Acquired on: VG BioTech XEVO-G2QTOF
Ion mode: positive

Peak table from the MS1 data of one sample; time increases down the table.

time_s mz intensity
43 87.993 5.3e2
43 94.545 3.4e2
43 525.923 3.2e2
43 123.040 2.9e2
44 68.981 7.6e2
44 133.999 5.9e2
44 269.955 5.7e2
44 296.944 5.5e2
44 243.994 3.6e2
44 113.009 3.0e2
44 412.918 7.4e2
44 107.000 4.6e2
44 412.924 6.5e2
44 385.924 6.3e2
44 204.969 4.0e2
44 288.953 3.9e2
44 219.984 3.9e2
44 73.531 6.2e2
44 411.924 5.5e2
44 314.950 4.4e2
44 496.910 3.6e2
44 228.966 3.3e2
44 526.899 5.4e2
44 524.901 4.6e2
44 288.957 4.6e2
44 157.014 4.4e2
44 496.902 3.5e2
44 141.960 5.3e2
44 82.014 4.8e2
44 524.907 4.1e2
44 413.865 4.0e2
44 354.933 4.0e2
44 242.999 3.9e2
44 450.901 3.3e2
44 265.022 3.2e2
44 100.024 3.1e2
44 82.537 4.9e2
45 115.988 6.6e2
45 642.882 6.1e2
45 263.932 5.5e2
